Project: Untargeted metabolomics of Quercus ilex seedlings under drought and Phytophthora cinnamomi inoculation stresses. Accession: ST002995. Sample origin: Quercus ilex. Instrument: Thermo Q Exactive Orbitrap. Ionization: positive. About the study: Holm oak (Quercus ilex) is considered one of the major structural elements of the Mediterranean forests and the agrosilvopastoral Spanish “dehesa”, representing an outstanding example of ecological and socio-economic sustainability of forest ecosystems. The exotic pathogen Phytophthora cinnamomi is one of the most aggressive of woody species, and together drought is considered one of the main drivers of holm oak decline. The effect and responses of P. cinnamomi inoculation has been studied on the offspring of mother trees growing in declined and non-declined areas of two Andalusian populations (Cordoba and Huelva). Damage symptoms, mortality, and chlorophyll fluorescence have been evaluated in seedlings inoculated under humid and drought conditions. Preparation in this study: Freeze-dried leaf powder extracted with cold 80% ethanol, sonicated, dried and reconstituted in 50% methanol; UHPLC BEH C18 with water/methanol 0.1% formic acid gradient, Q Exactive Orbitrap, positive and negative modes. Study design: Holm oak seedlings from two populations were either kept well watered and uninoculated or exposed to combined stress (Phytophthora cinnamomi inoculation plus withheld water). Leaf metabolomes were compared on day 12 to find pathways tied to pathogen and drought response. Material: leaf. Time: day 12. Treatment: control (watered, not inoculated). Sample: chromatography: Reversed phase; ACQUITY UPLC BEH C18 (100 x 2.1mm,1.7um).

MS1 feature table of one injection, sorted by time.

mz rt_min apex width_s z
443.167 5.06 1.9e6 3 1
317.102 5.06 1.6e6 3 -
481.097 5.07 1.1e7 3 1
287.148 5.07 5.5e6 3 1
579.204 5.07 3.9e6 3 1
503.079 5.07 3.4e6 3 1
319.044 5.07 3.1e6 3 1
545.162 5.07 1.6e6 2 1
505.131 5.07 7.9e6 2 1
223.132 5.07 2.7e6 3 -
563.154 5.07 1.3e6 3 1
270.206 5.08 1.2e7 3 1
121.101 5.08 9.3e6 3 1
98.984 5.08 8.9e6 1 -
356.192 5.08 2.9e6 3 2
263.104 5.08 2.4e6 3 1
155.106 5.08 2.2e6 4 -
127.075 5.08 2.2e6 2 -
341.127 5.08 2.1e6 3 1
227.091 5.08 1.5e6 5 -
141.091 5.08 1.4e6 3 -
325.073 5.08 1.3e6 3 -
171.116 5.08 1.3e6 3 -
147.117 5.08 1.1e7 3 1
209.153 5.08 1.0e7 3 1
169.049 5.08 9.8e6 4 1
107.085 5.08 8.8e6 3 1
471.271 5.08 8.5e6 3 1
309.101 5.08 7.4e6 3 1
136.120 5.08 7.4e6 2 1
515.188 5.08 6.4e6 3 1
151.148 5.08 5.9e6 3 1
165.091 5.08 5.7e6 3 1
151.075 5.08 5.4e6 3 1
249.146 5.08 5.2e6 3 1
105.070 5.08 5.0e6 3 1
85.065 5.08 4.6e6 3 -
244.122 5.08 3.9e6 3 2
463.194 5.08 3.6e6 3 1
211.130 5.08 3.6e6 5 1
193.086 5.08 3.5e6 9 1
182.117 5.08 2.9e6 3 -
109.065 5.08 2.7e6 4 -
326.163 5.08 2.6e6 3 2
324.065 5.08 2.3e6 3 -
468.263 5.08 2.0e6 2 2
131.085 5.08 1.6e6 3 -
137.132 5.08 1.6e6 3 -
331.153 5.08 1.6e6 3 -
191.143 5.08 1.6e6 3 -
293.123 5.08 1.3e6 3 -
114.063 5.08 1.3e6 3 -
510.233 5.09 4.6e6 3 1
123.117 5.09 3.7e6 4 -
356.091 5.09 3.1e6 3 1
227.164 5.09 2.9e6 3 1
133.101 5.09 2.6e6 2 -
249.043 5.09 2.1e6 3 -
496.181 5.09 2.1e6 2 1
451.157 5.09 1.8e6 3 1
133.065 5.09 1.4e6 3 -
139.075 5.09 1.3e6 3 -
325.149 5.09 1.3e6 3 -
315.070 5.09 3.4e6 3 1
501.136 5.09 2.5e6 3 1
125.096 5.09 1.4e6 3 -
241.107 5.10 1.8e6 3 -
171.138 5.10 1.7e6 5 -
479.153 5.10 1.3e6 4 1
263.089 5.10 5.9e6 3 1
127.075 5.10 2.7e6 3 -
535.141 5.10 2.4e6 2 1
439.157 5.10 1.7e6 3 1
331.128 5.10 1.4e6 3 -
434.201 5.10 1.3e6 3 -
355.172 5.11 4.2e6 4 1
167.034 5.11 1.7e6 3 -
181.049 5.11 1.5e6 3 -
437.214 5.11 1.3e6 2 -
191.091 5.11 5.7e6 3 1
258.133 5.11 5.5e6 3 1
441.196 5.11 4.4e6 3 1
335.133 5.11 1.8e6 4 1
458.222 5.12 7.6e6 3 1
208.118 5.12 5.5e6 3 -
423.185 5.12 4.5e6 3 1
545.198 5.12 2.9e6 3 1
131.070 5.12 2.1e6 3 -
240.075 5.12 1.8e6 3 2
275.043 5.12 1.8e6 2 -
286.164 5.12 1.7e6 3 1
475.193 5.13 1.9e6 3 1
557.183 5.13 2.3e6 3 1
401.159 5.13 1.6e6 3 1
249.112 5.14 1.2e7 3 1
575.209 5.14 2.4e6 3 1
267.122 5.14 2.1e6 3 -
570.254 5.14 1.5e6 3 1
197.081 5.14 5.2e6 3 1
105.033 5.14 3.7e6 3 -
179.070 5.15 4.2e6 3 1
369.117 5.15 3.7e6 3 1
404.227 5.15 2.6e6 3 1
643.149 5.15 2.1e6 3 1
387.141 5.16 4.6e6 4 1
404.154 5.16 4.5e6 3 1
129.054 5.16 2.9e6 27 -
383.131 5.16 2.2e6 3 1
365.134 5.16 7.0e6 3 1
151.111 5.16 5.2e6 3 1
109.101 5.16 4.9e6 3 1
128.107 5.16 1.8e6 4 -
495.183 5.16 1.4e6 3 -
353.156 5.17 7.8e6 3 1
163.075 5.17 7.4e6 5 1
131.049 5.17 4.2e6 4 1
169.122 5.17 5.0e6 3 -
579.204 5.17 2.5e6 3 1
377.159 5.17 2.4e6 3 1
187.133 5.17 1.5e6 4 -
437.141 5.18 6.3e6 4 1
529.188 5.18 2.0e6 3 1
457.110 5.18 2.9e6 3 1
227.125 5.18 2.3e6 4 1
435.128 5.18 1.6e6 3 1
153.018 5.19 1.5e6 3 -
315.071 5.19 4.0e6 3 1
307.128 5.19 3.0e6 3 1
531.146 5.19 2.2e6 3 1
242.175 5.20 5.5e6 3 1
412.217 5.20 4.6e6 3 1
445.110 5.20 1.8e6 3 1
433.167 5.21 6.8e6 3 1
227.164 5.21 5.2e6 3 1
163.148 5.21 2.8e6 3 1
173.132 5.21 1.8e6 3 -
237.111 5.21 1.5e6 5 -
230.098 5.21 1.3e6 2 2
191.143 5.21 1.2e7 3 1
423.125 5.21 1.5e6 3 1
434.274 5.22 2.5e6 3 1
963.418 5.22 1.3e6 2 1
570.254 5.23 1.0e7 2 1
251.127 5.23 5.8e6 4 1
507.158 5.23 1.6e6 3 1
598.285 5.23 1.6e6 2 1
552.219 5.23 1.5e6 2 1
541.188 5.23 2.8e6 3 1
202.143 5.23 2.6e6 3 1
623.230 5.23 1.8e6 3 1
483.146 5.24 7.4e6 3 1
225.109 5.24 4.2e6 3 1
639.094 5.24 3.5e6 4 1
185.117 5.24 2.8e6 3 1
211.096 5.24 1.8e6 4 1
477.173 5.24 1.7e6 3 1
487.214 5.24 1.6e6 3 1
169.122 5.25 1.0e7 3 1
353.156 5.25 4.0e6 3 1
477.193 5.25 4.0e6 3 1
348.201 5.25 3.0e6 3 1
182.190 5.26 3.8e6 3 1
501.193 5.26 2.8e6 6 1
612.300 5.26 2.3e6 2 1
567.242 5.26 1.9e6 3 1
395.169 5.26 1.7e6 3 1
375.162 5.26 1.6e6 6 1
197.081 5.26 1.4e6 4 -
566.235 5.26 1.3e6 2 -
319.111 5.26 1.3e6 2 2
317.138 5.26 4.1e6 3 1
505.203 5.26 3.5e6 2 1
347.148 5.27 5.0e6 3 1
465.136 5.27 1.5e6 4 1
399.141 5.27 1.4e6 3 -
209.114 5.27 2.7e6 3 -
583.214 5.27 2.7e6 4 1
581.219 5.27 2.0e6 3 1
357.133 5.28 3.4e6 3 1
223.093 5.28 2.7e6 3 1
487.178 5.29 2.6e6 3 1
163.976 5.30 1.1e7 165 -
179.106 5.30 8.2e6 3 1
475.120 5.30 2.0e6 3 1
136.989 5.30 1.6e6 157 -
451.086 5.30 2.7e6 3 1
317.029 5.30 2.4e6 3 1
214.143 5.30 2.2e6 3 -
451.195 5.31 2.4e6 3 1
623.230 5.31 1.8e6 3 1
357.188 5.31 1.7e6 3 1
383.131 5.31 1.4e6 3 -
473.177 5.32 4.3e6 3 1
331.153 5.32 2.5e6 4 1
211.130 5.32 3.5e6 3 1
460.217 5.32 3.4e6 3 1
545.162 5.32 2.0e6 3 1
406.149 5.32 1.8e6 3 1
348.772 5.33 2.5e6 3 2
279.054 5.33 1.6e6 3 -
